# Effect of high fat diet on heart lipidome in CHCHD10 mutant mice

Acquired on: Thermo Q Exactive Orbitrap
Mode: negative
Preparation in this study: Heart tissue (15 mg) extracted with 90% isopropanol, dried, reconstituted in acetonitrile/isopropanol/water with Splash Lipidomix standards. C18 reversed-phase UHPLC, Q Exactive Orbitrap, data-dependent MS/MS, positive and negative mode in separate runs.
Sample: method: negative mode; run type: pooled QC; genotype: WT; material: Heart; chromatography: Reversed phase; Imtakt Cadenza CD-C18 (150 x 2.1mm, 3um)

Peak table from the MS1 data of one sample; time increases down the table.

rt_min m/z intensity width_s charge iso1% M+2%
18.61 920.4966 5.8e5 15 1 36 -
18.61 874.5032 4.6e5 12 - - -
18.64 1567.0925 5.4e5 10 1 100 56
18.64 814.5964 3.1e5 17 - - -
18.66 1575.1402 4.8e5 8 - - -
18.66 1099.2725 4.0e5 9 - - -
18.66 202.5512 2.3e5 6 - - -
18.68 831.6776 7.0e5 11 - - -
18.68 727.5287 5.7e5 6 - - -
18.68 207.6504 5.6e5 11 - - -
18.68 828.5761 3.4e5 5 - - -
18.68 207.9012 2.8e5 10 - - -
18.68 960.5523 1.8e5 10 - - -
18.71 1590.1650 5.8e5 11 1 101 51
18.71 826.5625 2.5e5 19 - - -
18.71 709.5508 2.3e5 11 - - -
18.74 814.5593 7.9e5 26 1 72 -
18.74 1277.8096 6.7e5 10 1 74 34
18.74 1574.1360 4.5e5 10 - - -
18.74 971.6696 3.5e5 10 - - -
18.74 1454.8740 3.2e5 7 - - -
18.74 837.5447 2.7e5 16 - - -
18.74 914.5542 2.6e5 8 - - -
18.74 845.5686 1.7e5 8 - - -
18.74 823.5636 6.0e5 11 - - -
18.74 1565.1505 3.1e5 5 - - -
18.74 810.5290 2.6e5 13 - - -
18.74 915.5591 2.4e5 8 - - -
18.77 800.5590 6.4e5 8 - - -
18.77 906.5862 4.8e5 16 1 54 -
18.77 920.5999 4.1e5 8 - - -
18.77 701.5328 3.6e5 5 - - -
18.77 922.5802 3.4e5 8 - - -
18.77 853.5780 2.0e5 16 - - -
18.77 836.5789 1.8e5 10 - - -
18.80 840.5740 5.2e5 11 1 47 -
18.80 1498.0627 4.5e5 6 1 111 47
18.80 1502.1156 4.0e5 8 1 87 -
18.80 1561.1370 3.9e5 8 - - -
18.80 763.5476 3.3e5 11 - - -
18.80 795.5765 3.3e5 10 - - -
18.80 887.5631 3.1e5 11 - - -
18.80 935.6134 2.8e5 6 - - -
18.80 811.5256 2.6e5 6 - - -
18.80 727.5489 2.2e5 8 - - -
18.80 946.5757 1.8e5 10 - - -
18.82 1183.7205 7.2e5 14 1 70 40
18.82 789.6090 3.2e5 8 - - -
18.82 592.5280 3.1e5 10 - - -
18.82 853.6451 2.9e5 13 - - -
18.82 231.9311 2.6e5 11 - - -
18.82 1508.0830 2.6e5 7 1 87 -
18.82 762.5087 2.1e5 14 - - -
18.82 886.5533 1.8e5 10 - - -
18.82 690.0072 1.3e5 10 - - -
18.85 786.5451 5.0e5 11 1 79 -
18.85 1207.7198 3.5e5 9 1 71 -
18.85 842.5297 2.4e5 6 - - -
18.85 1586.1453 2.2e5 8 - - -
18.87 864.5153 3.9e5 12 - - -
18.87 695.9953 2.2e5 14 - - -
18.90 953.6222 7.5e5 21 1 70 -
18.90 1542.0835 7.2e5 17 - - -
18.90 1526.1146 6.7e5 12 1 85 45
18.90 896.4972 5.1e5 15 1 59 -
18.92 1510.0836 8.9e5 7 1 68 46
18.92 866.4667 4.4e5 9 - - -
18.92 216.2165 2.7e5 10 - - -
18.92 216.2114 1.9e5 10 - - -
18.92 205.1546 8.7e4 7 - - -
18.95 777.6098 8.4e5 15 1 55 -
18.95 767.0875 7.5e5 10 1 49 -
18.95 765.9726 6.6e5 10 1 47 -
18.95 850.5021 5.7e5 15 1 50 -
18.95 303.2324 3.3e5 9 - - -
18.95 953.4744 2.8e5 16 - - -
18.95 215.4677 1.1e5 7 - - -
18.97 897.5953 5.7e5 18 1 65 -
18.97 915.5978 4.3e5 9 1 63 -
19.00 1556.0658 6.8e5 13 1 120 -
19.00 821.5904 6.3e5 12 - - -
19.00 835.6076 2.7e5 9 - - -
19.00 220.1546 1.2e5 12 - - -
19.02 796.5854 3.0e5 9 - - -
19.04 1540.1343 5.1e5 7 1 60 -
19.04 860.5434 3.8e5 6 - - -
19.04 772.5934 2.8e5 6 - - -
19.07 846.5763 6.3e5 12 - - -
19.07 1266.9829 2.3e5 21 - - -
19.07 233.1542 1.7e5 42 - - -
19.10 873.5995 3.3e5 9 - - -
19.10 729.5883 3.0e5 8 - - -
19.10 760.5306 2.7e5 11 - - -
19.10 690.0054 1.3e5 9 - - -
19.12 1584.9364 2.8e5 9 - - -
19.12 862.5966 1.4e5 9 - - -
19.15 894.6220 6.0e5 9 1 87 -
19.15 1555.1504 4.3e5 8 - - -
19.15 864.5759 3.5e5 15 1 51 -
19.15 1134.7056 2.5e5 18 - - -
19.15 695.9940 1.7e5 18 - - -
19.15 839.5628 1.7e5 9 - - -
19.15 826.4994 1.3e5 8 - - -
19.17 929.6240 3.9e5 6 - - -
19.17 1280.0499 3.5e5 8 1 99 -
19.17 1540.0742 2.0e5 9 - - -
19.17 841.6439 1.6e5 6 - - -
19.17 289.0564 1.5e5 4 - - -
19.19 567.5111 6.2e5 11 1 19 -
19.19 696.4876 4.0e5 12 1 69 -
19.19 1585.1364 2.2e5 11 - - -
19.19 297.1524 1.9e5 12 - - -
19.22 650.4979 9.2e5 11 1 31 -
19.22 1566.0893 8.2e5 14 1 100 -
19.22 1577.1132 4.9e5 8 - - -
19.22 210.3831 1.2e5 12 - - -
19.25 840.5750 8.9e5 14 1 48 -
19.25 837.5394 8.4e5 15 1 66 -
19.25 1580.1036 5.6e5 9 1 108 -
19.25 874.4725 5.3e5 11 1 66 -
19.25 1494.0889 5.0e5 11 - - -
19.25 1586.1489 4.5e5 12 1 89 -
19.25 712.5269 4.4e5 12 1 67 -
19.25 867.5945 2.7e5 21 - - -
19.25 1558.1112 2.4e5 8 - - -
19.25 210.3878 1.5e5 11 - - -
19.25 294.1788 9.5e4 35 - - -
19.27 1572.0730 5.0e5 9 1 90 -
19.27 904.5059 4.7e5 9 1 52 -
19.27 859.5206 3.7e5 18 - - -
19.27 961.4782 3.6e5 11 - - -
19.27 1560.1324 3.4e5 9 1 106 75
19.27 858.5087 3.2e5 12 - - -
19.27 473.2823 2.1e5 17 - - -
19.27 327.2328 1.1e5 14 - - -
19.30 961.6263 7.0e5 12 1 78 -
19.30 725.5304 5.4e5 8 - - -
19.30 818.5310 3.9e5 14 1 54 -
19.30 1133.7052 3.0e5 12 - - -
19.30 1584.1326 2.8e5 9 - - -
19.30 932.6391 2.8e5 8 - - -
19.32 866.6299 7.0e5 9 1 49 -
19.32 1259.7518 5.0e5 18 1 67 -
19.32 866.5896 4.9e5 23 - - -
19.32 1165.9893 4.3e5 520 - - -
19.32 952.4278 2.6e5 11 - - -
19.32 885.5473 1.8e5 20 1 72 -
19.35 598.4978 9.0e5 8 - - -
19.35 814.5946 8.7e5 12 - - -
19.35 950.6088 6.6e5 8 1 64 -
19.35 562.5197 2.9e5 11 - - -
19.35 630.5140 2.1e5 8 - - -
19.35 801.6090 1.4e5 12 - - -
19.37 872.5938 6.0e5 8 1 58 -
19.37 899.6110 3.8e5 11 - - -
19.37 976.6425 2.2e5 6 - - -
19.40 1174.2934 6.3e5 6 1 70 46
19.40 979.6377 6.1e5 12 1 54 -
19.40 877.5254 3.7e5 12 - - -
19.40 1536.0982 3.7e5 12 1 117 -
19.40 1357.0842 2.3e5 6 - - -
19.40 701.5108 2.1e5 11 - - -
19.40 865.5786 1.7e5 14 - - -
19.43 1265.8102 7.0e5 11 1 70 33
19.43 1560.0987 7.0e5 12 1 113 -
19.43 1584.0999 5.3e5 9 1 91 -
19.43 1173.2882 4.6e5 9 - - -
19.43 922.5135 4.1e5 12 1 74 -
19.43 791.9746 3.9e5 11 - - -
19.43 890.5313 3.1e5 11 - - -
19.43 1578.1459 2.1e5 12 1 57 -
19.43 850.5111 1.7e5 11 - - -
19.43 924.5974 8.5e4 11 - - -
19.45 855.5508 8.7e5 12 1 38 -
19.45 892.4816 3.4e5 12 1 57 -
19.45 979.4881 2.5e5 6 - - -
19.45 940.4854 1.9e5 11 - - -
19.45 309.1706 8.9e4 35 - - -
19.48 754.5624 4.4e5 17 - - -
19.48 876.5167 4.1e5 12 - - -
19.48 1281.8412 2.2e5 9 - - -
19.50 862.5500 8.9e5 12 - - -
19.50 928.5314 2.5e5 9 - - -
19.50 839.5576 1.7e5 6 - - -
19.53 864.6114 7.8e5 11 1 55 -
19.53 730.5394 6.7e5 11 1 48 -
19.53 891.5970 6.1e5 12 1 74 20
19.53 836.5437 4.7e5 11 - - -
19.55 1207.7154 9.2e5 11 1 66 -
19.55 756.5549 5.3e5 12 1 41 -
19.55 231.9314 4.5e5 26 - - -
19.55 1520.1012 2.7e5 8 1 78 -
19.55 1266.9836 2.2e5 8 - - -
19.55 634.8805 2.0e5 34 - - -
19.55 289.0563 1.3e5 11 - - -
19.55 296.4369 1.2e5 6 - - -
19.55 221.1543 1.1e5 25 - - -
19.58 746.5485 4.6e5 12 1 68 -
19.58 1526.0945 2.5e5 6 - - -
19.58 1495.0930 2.1e5 6 - - -
